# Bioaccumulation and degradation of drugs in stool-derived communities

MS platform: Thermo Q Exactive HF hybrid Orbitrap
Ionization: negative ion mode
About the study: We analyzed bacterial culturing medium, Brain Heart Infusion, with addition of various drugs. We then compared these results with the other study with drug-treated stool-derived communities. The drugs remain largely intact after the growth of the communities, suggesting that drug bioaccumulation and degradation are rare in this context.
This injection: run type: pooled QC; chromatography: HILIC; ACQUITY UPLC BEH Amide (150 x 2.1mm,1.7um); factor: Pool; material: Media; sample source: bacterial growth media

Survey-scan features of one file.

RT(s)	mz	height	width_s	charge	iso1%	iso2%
156	200.056	1.3e5	3	-	-	-
156	682.379	1.4e6	2	1	40	-
156	293.115	1.4e6	2	1	19	-
156	205.065	1.3e6	2	1	9	-
156	666.348	1.1e6	3	1	43	-
156	354.131	9.9e5	2	-	-	-
156	279.099	9.9e5	2	-	-	-
156	583.310	9.1e5	2	1	31	-
156	115.003	8.8e5	3	-	-	-
156	87.008	8.6e5	5	-	-	-
156	144.029	6.8e5	2	-	-	-
156	271.991	6.2e5	1	-	-	-
156	61.987	5.7e5	3	-	-	-
156	704.309	5.1e5	3	-	-	-
156	470.189	5.0e5	2	-	-	-
156	216.051	4.8e5	2	-	-	-
156	328.152	4.6e5	1	-	-	-
156	246.062	4.2e5	2	-	-	-
156	445.231	4.1e5	4	-	-	-
156	117.928	3.7e5	3	-	-	-
156	232.028	3.6e5	2	-	-	-
156	393.188	3.5e5	4	-	-	-
156	242.052	3.4e5	2	-	-	-
156	217.177	3.3e5	6	-	-	-
156	317.099	3.2e5	2	-	-	-
156	247.093	3.1e5	2	-	-	-
156	439.220	3.1e5	2	-	-	-
156	325.066	3.0e5	2	-	-	-
156	239.067	2.6e5	2	-	-	-
156	415.220	2.4e5	4	-	-	-
156	341.183	2.4e5	11	-	-	-
156	64.269	2.2e5	2	-	-	-
156	438.210	1.8e5	3	-	-	-
156	320.128	1.8e5	3	-	-	-
156	175.024	1.4e6	2	-	-	-
156	275.089	1.2e6	2	-	-	-
156	228.062	7.3e5	2	-	-	-
156	292.131	5.6e5	3	-	-	-
156	335.146	4.5e5	2	-	-	-
156	132.066	4.1e5	2	-	-	-
156	204.051	4.1e5	5	-	-	-
156	176.056	4.1e5	3	-	-	-
156	129.936	3.6e5	7	-	-	-
156	314.100	3.4e5	2	-	-	-
156	343.199	3.3e5	3	-	-	-
156	540.232	2.4e5	2	-	-	-
156	523.216	2.4e5	2	-	-	-
156	427.220	1.9e5	2	-	-	-
156	142.050	1.8e5	3	-	-	-
156	72.992	1.8e5	3	-	-	-
156	300.157	1.5e5	3	-	-	-
156	486.237	1.4e5	3	-	-	-
156	138.019	1.4e5	5	-	-	-
157	447.192	1.4e6	3	1	20	-
157	302.172	1.2e6	3	1	18	-
157	640.332	8.5e5	3	1	34	-
157	435.201	4.8e5	2	-	-	-
157	129.019	4.6e5	3	-	-	-
157	774.333	4.6e5	3	-	-	-
157	241.081	3.9e5	2	-	-	-
157	359.056	3.3e5	3	-	-	-
157	327.118	2.5e5	3	-	-	-
157	99.008	1.6e5	7	-	-	-
157	261.073	9.9e5	3	-	-	-
157	576.235	8.2e5	2	-	-	-
157	159.040	5.5e5	2	-	-	-
157	286.104	5.5e5	3	-	-	-
157	333.973	4.1e5	2	-	-	-
157	104.034	3.9e5	2	-	-	-
157	473.153	3.8e5	2	-	-	-
157	233.078	3.8e5	3	-	-	-
157	60.766	3.6e5	2	-	-	-
157	129.102	3.3e5	5	-	-	-
157	283.055	3.0e5	2	-	-	-
157	60.765	3.0e5	2	-	-	-
157	147.040	2.5e5	2	-	-	-
157	399.273	2.2e5	4	-	-	-
157	216.064	1.8e5	2	-	-	-
157	385.257	1.8e5	2	-	-	-
157	289.104	1.6e5	3	-	-	-
157	127.050	1.4e5	2	-	-	-
157	469.206	1.3e5	2	-	-	-
158	185.056	9.5e5	3	-	-	-
158	459.137	9.3e5	2	-	-	-
158	351.105	8.3e5	2	-	-	-
158	329.060	6.2e5	2	-	-	-
158	314.993	6.1e5	2	-	-	-
158	407.167	3.6e5	3	-	-	-
158	64.783	3.5e5	3	-	-	-
158	153.066	3.5e5	3	-	-	-
158	64.782	3.0e5	3	-	-	-
158	244.059	2.6e5	6	-	-	-
158	141.066	2.0e5	2	-	-	-
158	171.077	1.8e5	2	-	-	-
158	383.205	1.6e5	2	-	-	-
158	354.052	1.5e5	2	-	-	-
158	460.158	1.4e5	2	-	-	-
158	287.088	1.3e5	4	-	-	-
158	433.194	8.3e5	2	1	19	-
158	358.125	5.9e5	6	-	-	-
158	164.071	5.4e5	22	-	-	-
158	461.190	4.2e5	2	-	-	-
158	854.429	3.8e5	2	1	50	-
158	373.123	2.8e5	3	-	-	-
158	406.183	2.6e5	3	-	-	-
158	185.006	2.5e5	8	-	-	-
158	395.167	2.0e5	2	-	-	-
158	534.242	1.8e5	2	-	-	-
158	546.242	1.7e5	3	-	-	-
159	331.113	7.8e5	3	-	-	-
159	275.071	7.5e5	3	-	-	-
159	472.169	5.0e5	2	-	-	-
159	576.271	3.7e5	3	-	-	-
159	277.123	2.6e5	3	-	-	-
159	146.938	2.3e5	3	-	-	-
159	492.268	1.8e5	2	-	-	-
159	300.042	1.7e5	3	-	-	-
159	350.138	1.4e5	2	-	-	-
159	435.246	1.0e6	2	-	-	-
159	353.049	5.9e5	3	-	-	-
159	474.221	4.9e5	2	-	-	-
159	242.126	4.3e5	2	-	-	-
159	218.116	2.0e5	2	-	-	-
159	402.150	1.6e5	6	-	-	-
159	301.131	1.6e5	3	-	-	-
159	327.168	1.6e5	4	-	-	-
159	463.188	1.5e5	2	-	-	-
159	444.161	1.4e5	2	-	-	-
159	395.131	6.1e5	5	-	-	-
159	355.199	6.0e5	3	-	-	-
159	392.204	5.4e5	2	-	-	-
159	476.273	3.4e5	2	-	-	-
159	462.257	3.4e5	2	-	-	-
159	372.139	3.3e5	3	-	-	-
159	187.072	3.0e5	3	-	-	-
159	365.157	2.9e5	4	-	-	-
159	463.242	2.9e5	2	-	-	-
159	394.183	2.8e5	1	-	-	-
159	439.194	2.7e5	3	-	-	-
159	196.028	2.4e5	2	-	-	-
159	433.231	2.1e5	2	-	-	-
159	526.253	1.8e5	3	-	-	-
159	271.093	1.8e5	2	-	-	-
159	505.198	1.6e5	2	-	-	-
159	398.204	1.5e5	4	-	-	-
159	366.215	1.4e5	3	-	-	-
160	281.114	1.4e6	2	-	-	-
160	156.066	1.3e6	2	-	-	-
160	387.061	1.1e6	3	-	-	-
160	436.158	9.2e5	2	-	-	-
160	130.061	9.0e5	2	-	-	-
160	202.072	8.4e5	2	-	-	-
160	332.183	8.1e5	2	-	-	-
160	171.040	5.0e5	2	-	-	-
160	272.089	3.5e5	3	-	-	-
160	510.231	3.0e5	2	-	-	-
160	215.115	2.8e5	2	-	-	-
160	415.140	2.5e5	2	-	-	-
160	214.083	2.3e5	2	-	-	-
160	545.237	2.2e5	2	-	-	-
160	251.077	2.2e5	3	-	-	-
160	433.158	2.0e5	2	-	-	-
160	259.013	1.5e5	5	-	-	-
160	330.077	1.4e6	2	-	-	-
160	227.104	1.2e6	3	-	-	-
160	229.046	1.1e6	2	-	-	-
160	626.299	9.8e5	2	1	30	-
160	354.141	9.7e5	2	-	-	-
160	262.087	9.4e5	2	-	-	-
160	329.183	7.9e5	3	-	-	-
160	383.167	7.2e5	2	-	-	-
160	440.081	6.5e5	2	-	-	-
160	265.094	6.1e5	2	-	-	-
160	314.100	5.6e5	2	-	-	-
160	431.215	5.5e5	3	-	-	-
160	178.384	5.4e5	2	-	-	-
160	310.097	5.3e5	4	-	-	-
160	179.731	5.1e5	2	-	-	-
160	443.215	4.9e5	3	-	-	-
160	275.089	4.6e5	3	-	-	-
160	219.051	4.6e5	3	-	-	-
160	163.024	4.2e5	3	-	-	-
160	163.061	3.9e5	3	-	-	-
160	71.013	3.7e5	3	-	-	-
160	245.078	3.6e5	5	-	-	-
160	218.067	3.5e5	3	-	-	-
160	243.018	3.4e5	3	-	-	-
160	85.028	3.2e5	2	-	-	-
160	393.152	2.9e5	3	-	-	-
160	321.130	2.8e5	2	-	-	-
160	343.126	2.1e5	6	-	-	-
160	371.194	2.0e5	7	-	-	-
160	241.119	1.7e5	5	-	-	-
160	357.104	1.6e5	3	-	-	-
160	419.215	1.4e5	3	-	-	-
161	279.099	1.5e6	3	-	-	-
161	525.232	1.4e6	2	-	-	-
161	522.231	1.3e6	2	1	20	-
161	278.981	1.3e6	3	-	-	-
161	196.072	1.3e6	2	-	-	-
